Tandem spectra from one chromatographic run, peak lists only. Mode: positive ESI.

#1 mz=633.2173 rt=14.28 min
LARGE [25-100%] at m/z 573.4871 575.4142 597.6612 614.6876 615.3997.
SMALL [0-25%] at m/z 269.8151 295.0760 427.2627 474.8169 503.4205 515.3282 521.2796 531.3773 572.7236 576.9832 584.2449 587.3175 616.2109.

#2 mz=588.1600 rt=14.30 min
LARGE [25-100%] at m/z 539.0527.
SMALL [0-25%] at m/z 237.1458 238.0891 239.0124 240.0600 241.0389 242.0686 315.1235 359.1092 374.9737 377.1467 536.7810 538.1621.

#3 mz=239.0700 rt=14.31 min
LARGE [25-100%] at m/z 123.0809 132.9259 179.0240 208.0578 220.9702 222.0392.
SMALL [0-25%] at m/z 83.0151 89.0325 101.1049 109.1451 135.1488 139.1848 162.2057 167.1149 179.9370 203.1823 204.9311 211.9249.

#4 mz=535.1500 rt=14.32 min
LARGE [25-100%] at m/z 237.0793 238.0803 239.0762 311.0978 313.0957.
SMALL [0-25%] at m/z 149.0447 163.0605 207.0319 209.0310 221.0848 225.0431 226.0421 227.0393 227.9246 241.0384 267.9675 312.0977 357.0668.

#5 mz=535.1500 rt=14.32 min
LARGE [25-100%] at m/z 236.9952 238.0012 239.0078 313.0364.
SMALL [0-25%] at m/z 311.0743 312.0731 431.0659 517.4024 526.9047.

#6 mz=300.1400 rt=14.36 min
LARGE [25-100%] at m/z 240.1685 264.2434 282.1804 283.2631.
SMALL [0-25%] at m/z 80.9498 106.0251 137.0316 140.1588 149.1056 155.9693 162.1800 168.1320 195.1372 225.2745 228.1144 256.1325 265.2511 276.7058.

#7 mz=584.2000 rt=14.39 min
LARGE [25-100%] at m/z 535.0605.
SMALL [0-25%] at m/z 237.0707 238.1035 239.1713 311.1492 313.2059 373.0766 533.6540.

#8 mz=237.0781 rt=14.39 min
LARGE [25-100%] at m/z 201.1741 219.1680.
SMALL [0-25%] at m/z 99.0411 121.0825 127.1077 135.0669 137.1710 145.0955 149.0872 159.1688 171.0751 173.0877 179.1265 195.0397 196.8439 209.9309.

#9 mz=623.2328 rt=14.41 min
LARGE [25-100%] at m/z 337.3243 565.3708 567.2722 605.5376.
SMALL [0-25%] at m/z 171.0213 183.1913 256.9801 293.1190 313.2401 339.1820 411.1035 531.5113 533.4626 549.3142 563.2534 564.2487 604.6928 614.9309.

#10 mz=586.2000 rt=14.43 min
LARGE [25-100%] at m/z 537.0660.
SMALL [0-25%] at m/z 237.0642 237.9839 239.0170 240.0728 240.9837 313.1306 315.1384 372.9677 375.0549 535.0453 536.2370.

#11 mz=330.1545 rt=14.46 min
LARGE [25-100%] at m/z 186.0579 207.1322 312.3086.
SMALL [0-25%] at m/z 145.0102 182.1297 245.0740 249.1984 255.1284 258.1613 269.3212 270.2338 272.2525 286.1964 287.2245 295.3244 303.0303 313.3084 315.9235.

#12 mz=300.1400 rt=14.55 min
LARGE [25-100%] at m/z 283.2600.
SMALL [0-25%] at m/z 88.0436 90.0640 111.0354 167.0424 169.2031 171.1938 174.0503 178.1777 181.1493 205.1523 210.2364 237.1428 254.0487 258.1860 264.1617 273.1621 281.7387.

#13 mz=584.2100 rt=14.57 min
LARGE [25-100%] at m/z 237.0796 238.0801 239.0760.
SMALL [0-25%] at m/z 311.0982 312.0975 313.0952 538.3754.

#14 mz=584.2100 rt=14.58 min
LARGE [25-100%] at m/z 237.0289 535.1210.
SMALL [0-25%] at m/z 238.0574 239.0628 313.1730 371.1263 373.0306 533.1037 534.3077 538.4520 567.4750.

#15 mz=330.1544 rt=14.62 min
LARGE [25-100%] at m/z 186.0653 207.1527 313.1548.
SMALL [0-25%] at m/z 123.0691 137.1300 145.0709 181.2112 187.2097 197.1663 258.0658 269.2393 270.2232 271.2330 272.2735 303.0284 311.3464 312.3468 320.8938.

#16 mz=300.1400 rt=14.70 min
LARGE [25-100%] at m/z 282.2381 283.0809.
SMALL [0-25%] at m/z 124.0408 125.1233 136.9446 154.1377 168.1754 198.0522 199.1534 209.2467 210.2241 225.8862 240.2119 242.2262 254.0471 268.2382 272.2230 272.9511.

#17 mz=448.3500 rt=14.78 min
LARGE [25-100%] at m/z 85.0401 140.9998 142.0659 290.1712 307.1971 308.1405.
SMALL [0-25%] at m/z 100.1369 148.9820 149.9827 167.0317 167.9802 288.0994 289.1074 370.2095 430.3040 431.2373 439.8491.

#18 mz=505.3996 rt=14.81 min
LARGE [25-100%] at m/z 487.4485 496.9197.
SMALL [0-25%] at m/z 240.9650 267.0046 363.1945 368.9357 417.3107 423.4785 431.3375 443.2317 445.3733 447.3848 452.8624 459.4459 461.3827 469.3331 477.6537 488.5279.

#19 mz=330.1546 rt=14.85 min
LARGE [25-100%] at m/z 186.1126 207.0141 313.2463.
SMALL [0-25%] at m/z 122.9957 137.0075 145.0797 181.1154 187.0995 247.1679 258.0944 268.1733 269.2020 270.1402 289.1175 290.0892 302.1299 311.1797 312.1281.

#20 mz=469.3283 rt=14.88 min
LARGE [25-100%] at m/z 329.2130 469.3332.
SMALL [0-25%] at m/z 171.0149 330.1905 339.1845 401.1321 411.2503 427.9945 446.0138 451.3513 452.3589 460.1759 460.8918.

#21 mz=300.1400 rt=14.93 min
LARGE [25-100%] at m/z 240.0272 282.2244 283.3297.
SMALL [0-25%] at m/z 70.9622 97.0573 106.1370 153.0957 158.8469 168.0489 182.1212 186.2128 211.2254 215.1003 238.0298 242.0459 258.9216 265.1757 270.3104.

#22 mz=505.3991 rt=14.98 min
LARGE [25-100%] at m/z 487.4275 497.0082.
SMALL [0-25%] at m/z 191.1967 281.0857 282.1704 283.0424 333.3361 351.3267 357.1310 371.1238 417.2230 431.4018 445.3664 447.4335 459.3755 469.4903 478.5695 488.1936.

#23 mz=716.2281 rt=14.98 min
LARGE [25-100%] at m/z 237.0796 285.0100 341.0179 355.0702 359.0288.
SMALL [0-25%] at m/z 149.0450 167.0561 207.0321 221.0843 223.0637 225.0431 266.9992 281.0512 299.0619 311.0978 371.1014 415.0350 429.0890.

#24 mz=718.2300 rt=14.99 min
LARGE [25-100%] at m/z 237.0795 281.0512 341.0173 343.0152 355.0702 356.0704 357.0677 359.0290 361.0258.
SMALL [0-25%] at m/z 149.0450 223.0645 238.0801 239.0758 283.0480 285.0104 299.0608 342.0184 431.0883.

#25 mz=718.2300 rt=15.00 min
LARGE [25-100%] at m/z 429.0283 430.0442 431.0372 447.0587 668.9863 683.1539.
SMALL [0-25%] at m/z 341.0116 355.1345 356.0375 357.0237 371.0239 372.0851 373.0469 445.0021 446.1053 521.0734 652.9422 682.5341.

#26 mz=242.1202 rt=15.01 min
LARGE [25-100%] at m/z 182.1320 223.1143 224.1808.
SMALL [0-25%] at m/z 105.1122 123.0473 141.9677 150.1705 153.0158 156.0641 158.9775 169.1531 183.0320 184.1368 185.1054 200.1428 205.1992 206.1770 215.2107.

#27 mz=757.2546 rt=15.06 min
LARGE [25-100%] at m/z 213.1568 427.2668 502.1856 616.3654 642.7825 657.5923 664.2699 669.5457 697.4601 698.4788 699.3945 729.4239 738.6709 739.6332.
SMALL [0-25%] at m/z 354.0967 541.2788 573.5897 617.9080.

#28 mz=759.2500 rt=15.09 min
LARGE [25-100%] at m/z 184.0137 282.1086 343.1014 415.0571 430.0450 698.4209 740.4678 741.5478.
SMALL [0-25%] at m/z 355.0954 433.4314 435.2302 471.1696 539.5950 604.2506 611.2253 684.5694 699.5104 727.6312.

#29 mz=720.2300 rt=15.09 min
LARGE [25-100%] at m/z 357.0381 430.0213 431.0481 432.0370 433.0165 447.0052 448.1096 449.0486 465.3580 671.1174 685.1018 702.6682.
SMALL [0-25%] at m/z 359.0623 373.1049 373.9879 429.1232 466.3706 669.9512.

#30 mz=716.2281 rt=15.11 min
LARGE [25-100%] at m/z 237.0793 281.0513 341.0175 355.0701 359.0286.
SMALL [0-25%] at m/z 149.0451 163.0607 221.0845 223.0637 225.0429 266.9988 285.0095 299.0615 311.0997 371.1014 415.0370 429.0884.

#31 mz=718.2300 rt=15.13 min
LARGE [25-100%] at m/z 429.0317 430.0347 431.0513 447.0658 669.0443 683.1219.
SMALL [0-25%] at m/z 282.8965 343.0813 355.1675 356.0746 357.0311 371.0318 373.1193 445.0605 446.0300 521.1734 653.1543 667.6729.

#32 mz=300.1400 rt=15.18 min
LARGE [25-100%] at m/z 283.2486.
SMALL [0-25%] at m/z 124.1141 133.0797 137.0929 144.9228 146.0836 163.0974 168.1464 225.2144 227.1546 238.2731 240.0057 252.2558 254.7938 257.1874 258.1170 259.9363 269.1279.

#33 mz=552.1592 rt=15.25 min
LARGE [25-100%] at m/z 149.0449 281.0512 299.0617 415.0369.
SMALL [0-25%] at m/z 147.0657 163.0610 167.0552 221.0844 237.0789 239.0957 326.9654 341.0177 344.9762 359.0288 429.0860 503.1076.

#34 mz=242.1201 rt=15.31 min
LARGE [25-100%] at m/z 182.0046 223.1743 224.1483 225.0173.
SMALL [0-25%] at m/z 106.1058 121.1078 124.1044 128.1328 140.0633 156.8283 164.1732 183.1486 185.1288 195.2105 199.1850 199.9663 200.9905 208.0969.

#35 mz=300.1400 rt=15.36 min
LARGE [25-100%] at m/z 239.9929 281.3499 282.2019 283.1236.
SMALL [0-25%] at m/z 74.0522 113.0575 138.0186 167.9988 209.8099 211.8406 227.1753 237.0874 241.2138 242.0392 243.0182 245.0879 256.0742 268.1087.

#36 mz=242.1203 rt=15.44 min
LARGE [25-100%] at m/z 182.1151 199.9775 223.1590 224.2797 225.0881.
SMALL [0-25%] at m/z 111.0633 114.1557 154.0618 159.1283 169.1743 183.2150 184.0212 185.0269 186.0083 192.1760 198.2412 201.0019 214.1598.

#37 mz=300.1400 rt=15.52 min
LARGE [25-100%] at m/z 282.1732 283.0926.
SMALL [0-25%] at m/z 94.0340 107.0845 110.1036 113.9702 128.8425 140.9890 152.1340 155.1571 168.1136 179.0360 183.0732 212.9095 240.0633 241.2547 241.9446 258.1278.

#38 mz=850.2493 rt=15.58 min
LARGE [25-100%] at m/z 184.0733 355.0697.
SMALL [0-25%] at m/z 91.9692 105.1385 125.0010 229.0583 247.0270 281.0495 285.0121 339.1469 389.7990 573.6515 593.6108 606.0512 660.1662 783.7064.

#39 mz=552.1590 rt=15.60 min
LARGE [25-100%] at m/z 149.0448 281.0511 299.0617 415.0369.
SMALL [0-25%] at m/z 147.0656 163.0605 167.0555 221.0844 237.0795 239.0951 297.0462 326.9656 341.0177 344.9766 355.0706 359.0285 503.1078.

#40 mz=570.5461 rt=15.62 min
LARGE [25-100%] at m/z 225.1389 272.2508 514.2098.
SMALL [0-25%] at m/z 121.0013 135.0595 137.0264 149.1149 158.1805 254.2673 271.1583 328.2978 371.1774 430.0893 458.1341 496.5004 513.2631 552.4240 553.3835.

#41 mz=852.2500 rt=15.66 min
LARGE [25-100%] at m/z 282.9658 570.4480 592.4158.
SMALL [0-25%] at m/z 223.1473 268.9826 354.9328 355.9764 357.0007 371.0815 372.2359 430.0845 431.0355 445.1680 447.1458 502.8777 505.1622 610.4545 816.9293.

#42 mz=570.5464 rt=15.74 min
LARGE [25-100%] at m/z 225.1380 272.2693.
SMALL [0-25%] at m/z 121.0858 134.9482 137.0780 149.0416 163.1402 172.1896 207.1684 254.2833 271.3290 328.3582 371.2070 496.3944 514.2330 552.4409 553.4307 570.5505.

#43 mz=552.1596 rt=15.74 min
LARGE [25-100%] at m/z 149.0449 281.0512 299.0618 415.0370.
SMALL [0-25%] at m/z 147.0656 163.0607 167.0557 221.0844 237.0793 239.0953 297.0461 326.9656 341.0181 344.9769 355.0704 359.0291 503.1072.

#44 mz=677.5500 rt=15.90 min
LARGE [25-100%] at m/z 184.0732 185.0768.
SMALL [0-25%] at m/z 186.0775.

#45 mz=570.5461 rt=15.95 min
LARGE [25-100%] at m/z 225.1750 272.2914.
SMALL [0-25%] at m/z 121.1229 123.0553 135.0150 137.1779 149.0279 151.0703 153.0914 158.1962 163.0722 207.1231 254.2703 328.3112 371.2747 496.5060 553.3564 570.5419.

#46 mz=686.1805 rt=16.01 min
LARGE [25-100%] at m/z 223.0637 281.0511 299.0614 355.0699.
SMALL [0-25%] at m/z 149.0447 207.0320 225.0429 266.9989 285.0099 297.0819 341.0171 359.0283 371.1020 429.0880 652.3979 668.4390.

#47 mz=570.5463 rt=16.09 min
LARGE [25-100%] at m/z 225.1424 254.2507 272.2522.
SMALL [0-25%] at m/z 121.0039 123.0402 125.1608 135.0964 137.0443 149.1648 151.0305 152.8582 163.1339 172.1288 207.1500 271.3221 310.3177 328.3026 496.5312.

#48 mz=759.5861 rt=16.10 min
LARGE [25-100%] at m/z 281.0453 429.0987 503.1810 504.1292 569.4432 570.5898 572.5325 651.3412 655.4280 661.6470 692.3056 698.8518 699.5333 700.4756 711.3267 729.7704 741.0797 741.7177.

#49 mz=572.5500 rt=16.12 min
LARGE [25-100%] at m/z 225.0891 226.1185 272.2073 273.2082.
SMALL [0-25%] at m/z 120.9492 123.0682 134.9781 135.9883 136.9920 149.0353 158.0722 207.1141 254.2036 255.1943 274.2767 328.1791 329.2632 497.4814.

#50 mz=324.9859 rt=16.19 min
LARGE [25-100%] at m/z 123.1502 251.0864 289.1937 307.3332.
SMALL [0-25%] at m/z 86.0514 101.0146 111.0966 167.0777 170.9886 195.1741 235.2710 238.1212 267.1160 268.2281 302.0090 306.2479 311.2178 316.8904.

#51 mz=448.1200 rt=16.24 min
LARGE [25-100%] at m/z 149.0449 343.0146 344.0157 361.0255 362.0262.
SMALL [0-25%] at m/z 147.0655 150.0437 151.0415 196.0119 225.0449 226.0441 227.0389 324.9647 327.9826 341.0093 342.0183 360.0289 432.0858.

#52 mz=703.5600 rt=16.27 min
LARGE [25-100%] at m/z 184.0112 184.9722.
SMALL [0-25%] at m/z 185.9508 684.5303 685.4698.

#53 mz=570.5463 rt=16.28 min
LARGE [25-100%] at m/z 225.0945 254.1868 272.2097.
SMALL [0-25%] at m/z 121.0473 123.0534 135.0929 137.0928 144.1187 148.9847 151.0776 158.0648 163.0681 271.1896 328.2242 371.2394 496.5064 552.2308 553.3917.

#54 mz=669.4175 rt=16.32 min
LARGE [25-100%] at m/z 499.2402 555.3013 611.3638.
SMALL [0-25%] at m/z 164.8174 320.7242 445.6731 589.5985 604.1810.

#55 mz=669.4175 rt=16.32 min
LARGE [25-100%] at m/z 611.3334.
SMALL [0-25%] at m/z 187.0329 221.1774 283.3117 475.1833 483.2682 499.3489 544.5132 545.4935 571.6685 579.3130 593.4139 605.9774 609.3644 650.9240 651.5727 652.4896 654.6287.

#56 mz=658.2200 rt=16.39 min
LARGE [25-100%] at m/z 237.0796 238.0802 239.0762.
SMALL [0-25%] at m/z 163.0605 311.0982 312.0993 313.0956.

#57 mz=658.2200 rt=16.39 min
LARGE [25-100%] at m/z 609.1462.
SMALL [0-25%] at m/z 237.0639 238.0617 239.0544 607.3657 608.5081.

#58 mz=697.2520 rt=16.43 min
LARGE [25-100%] at m/z 516.5334 517.5721 534.5396 638.3223.
SMALL [0-25%] at m/z 228.1952 295.1659 381.3474 469.5568 487.3760 535.4730 627.2561 649.4573 651.2872 666.2097 678.5742 679.6417 680.4208 687.8060.

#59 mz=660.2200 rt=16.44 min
LARGE [25-100%] at m/z 237.0797 238.0804 239.0764.
SMALL [0-25%] at m/z 163.0607 165.0571 240.0772 241.0728 311.0987 312.0990 313.0960 314.0966.

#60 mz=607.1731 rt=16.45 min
LARGE [25-100%] at m/z 163.0605 237.0795 281.0512.
SMALL [0-25%] at m/z 147.0656 149.0449 181.0712 207.0319 221.0845 225.0430 241.0382 297.0464 299.0616 311.0981 341.0175 355.0703 359.0286 385.1170 415.0369.

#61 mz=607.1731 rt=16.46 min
LARGE [25-100%] at m/z 162.9852 237.0353 311.0583 385.0874.
SMALL [0-25%] at m/z 132.9557 149.0426 180.9557 207.0429 223.0347 281.1037 299.1299 354.9897 384.2868 429.0405 503.1149.

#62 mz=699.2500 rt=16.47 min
LARGE [25-100%] at m/z 513.2406 639.5007 640.4966.
SMALL [0-25%] at m/z 165.1768 295.1401 359.2699 431.3402 443.2538 462.9291 467.2682 511.2641 517.3910 563.3100 635.9434 638.2634 641.3846 670.3535 681.3235.

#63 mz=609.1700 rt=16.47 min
LARGE [25-100%] at m/z 163.0605 237.0795.
SMALL [0-25%] at m/z 149.0449 164.0602 165.0570 181.0712 221.0841 225.0430 238.0804 239.0762 281.0515 282.0508 283.0485 299.0627 300.0622 301.0590 311.0979 313.0953.

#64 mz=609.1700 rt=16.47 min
LARGE [25-100%] at m/z 162.9745 163.9749 237.0688 238.0657 239.0492 311.0909 312.1370 313.1006 385.0730 387.0944.
SMALL [0-25%] at m/z 133.0236 149.0266 165.0322 181.1075 225.1647 357.1488 386.0814 431.0894.

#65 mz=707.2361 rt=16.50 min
LARGE [25-100%] at m/z 184.0733 185.0769 524.5022 648.4948.
SMALL [0-25%] at m/z 105.0008 114.9336 160.8303 186.0777 284.1789 461.8279 478.2707 479.7931 500.4879.

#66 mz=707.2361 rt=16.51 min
LARGE [25-100%] at m/z 183.9842 648.3985.
SMALL [0-25%] at m/z 184.9490 186.1351 346.7321 385.1576 463.8829 524.6365 595.3555 605.9856 649.3292 651.3181 658.0181 661.4379 665.0673 669.7556 688.6993 689.5922.

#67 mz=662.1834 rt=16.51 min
LARGE [25-100%] at m/z 662.1831.
SMALL [0-25%] at m/z 237.0796 238.0805 239.0760 240.0773 241.0728 242.0743 313.0957 315.0937.

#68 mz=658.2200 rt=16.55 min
LARGE [25-100%] at m/z 237.0794 238.0802 239.0759.
SMALL [0-25%] at m/z 163.0603 311.0979 312.0988 313.0956.

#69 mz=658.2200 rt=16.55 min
LARGE [25-100%] at m/z 609.0552.
SMALL [0-25%] at m/z 236.9852 237.9866 239.0897 607.2341 608.2729.

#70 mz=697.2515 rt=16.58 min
LARGE [25-100%] at m/z 392.3564 426.3712 517.3146 638.4788 665.5695 679.4657.
SMALL [0-25%] at m/z 340.1685 387.3548 507.1122 514.4729 516.3810 519.4823 559.4644 587.6339 599.5811 619.2808 669.6768 680.6228.

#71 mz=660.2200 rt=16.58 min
LARGE [25-100%] at m/z 237.0793 238.0799 239.0758.
SMALL [0-25%] at m/z 163.0600 240.0773 241.0725 311.1015 313.0949 314.0950.

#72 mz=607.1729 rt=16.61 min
LARGE [25-100%] at m/z 163.0606 237.0796 281.0514.
SMALL [0-25%] at m/z 147.0658 149.0450 181.0712 207.0325 221.0844 225.0432 239.0958 241.0381 297.0463 299.0620 311.0983 341.0186 355.0697 359.0308 385.1167.

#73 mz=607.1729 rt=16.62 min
LARGE [25-100%] at m/z 163.0202 237.0603 311.1080 385.0934.
SMALL [0-25%] at m/z 133.0341 148.9551 181.1109 207.0894 281.1419 355.1166 429.0727 503.1300 551.4371 571.5120 588.5533 589.4073.

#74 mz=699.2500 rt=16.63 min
LARGE [25-100%] at m/z 282.0417 297.0850 311.2808 355.0816 356.0346 365.2257 498.3561 525.2082 568.9515 578.0881 637.5790 639.4395 640.3735 641.3144 661.3715 663.1825 680.6450 681.4554.

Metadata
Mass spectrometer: LTQ Velos ETD
Study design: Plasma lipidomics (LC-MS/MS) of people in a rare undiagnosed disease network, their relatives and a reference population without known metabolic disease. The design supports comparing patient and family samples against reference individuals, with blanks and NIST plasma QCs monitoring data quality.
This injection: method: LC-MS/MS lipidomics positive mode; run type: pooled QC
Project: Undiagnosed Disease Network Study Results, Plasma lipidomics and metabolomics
